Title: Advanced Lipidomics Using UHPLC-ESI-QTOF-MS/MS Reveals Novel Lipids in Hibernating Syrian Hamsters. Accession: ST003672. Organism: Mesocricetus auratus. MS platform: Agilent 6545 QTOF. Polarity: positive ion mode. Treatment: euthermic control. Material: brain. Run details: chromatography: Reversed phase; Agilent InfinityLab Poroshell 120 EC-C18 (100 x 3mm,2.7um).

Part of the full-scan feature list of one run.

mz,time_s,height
866.489,482,2.0e3
760.486,482,1.6e3
774.575,482,1.5e3
547.399,482,1.5e3
711.494,482,1.3e3
826.476,482,1.1e3
936.643,482,9.2e2
1480.035,482,6.9e2
882.502,482,6.8e2
689.516,482,6.5e2
824.479,482,6.2e2
599.501,482,5.7e2
461.286,483,1.3e3
878.637,483,1.1e3
733.476,483,6.4e2
252.124,483,5.9e2
820.585,484,3.6e3
724.568,484,1.3e3
739.571,484,1.1e3
734.613,484,8.7e2
702.587,485,7.8e2
880.552,486,1.0e3
114.110,486,8.6e2
374.327,486,6.4e2
190.125,486,5.9e2
756.634,487,3.1e3
798.643,487,9.1e2
694.618,487,7.6e2
749.531,487,7.1e2
780.628,487,7.0e2
357.147,487,5.3e2
845.493,488,9.8e2
364.342,488,7.8e2
272.258,488,6.0e2
738.624,489,7.7e2
355.368,489,5.9e2
824.661,490,1.4e3
846.641,490,9.9e2
152.107,490,8.1e2
906.569,490,6.1e2
778.610,491,3.0e3
823.511,491,2.5e3
782.649,491,2.3e3
806.648,491,1.1e3
686.555,491,7.3e2
862.607,491,6.3e2
764.640,491,6.1e2
948.580,491,6.0e2
208.133,492,7.2e2
846.497,492,6.4e2
318.278,492,5.3e2
1080.451,493,6.8e2
110.084,493,5.6e2
990.501,493,5.5e2
773.580,494,4.1e3
852.490,494,1.8e3
918.499,494,1.1e3
895.479,494,1.0e3
100.113,494,7.1e2
838.710,494,6.2e2
566.428,494,5.7e2
892.504,495,2.9e3
998.448,495,2.3e3
1532.067,495,9.7e2
804.492,495,7.4e2
849.629,495,6.4e2
868.461,495,6.1e2
625.518,495,5.6e2
888.565,495,5.3e2
790.571,496,4.9e3
736.528,496,1.1e3
908.492,496,8.2e2
761.636,496,7.7e2
890.639,496,6.3e2
855.635,496,5.7e2
501.383,496,5.3e2
756.554,497,2.4e3
850.493,497,9.5e2
713.563,497,8.7e2
169.133,497,7.3e2
761.507,497,7.2e2
325.228,497,7.2e2
762.590,497,6.0e2
725.517,498,2.1e3
731.605,498,1.5e3
778.538,498,1.4e3
339.290,498,7.6e2
413.266,498,6.4e2
336.311,498,5.7e2
170.998,499,8.2e2
608.572,500,1.1e3
148.954,501,9.0e2
842.567,501,5.6e2
228.194,502,5.8e2
144.102,502,5.6e2
285.229,503,3.5e3
579.535,503,1.7e3
774.645,503,1.3e3
629.550,503,8.6e2
228.984,503,6.4e2
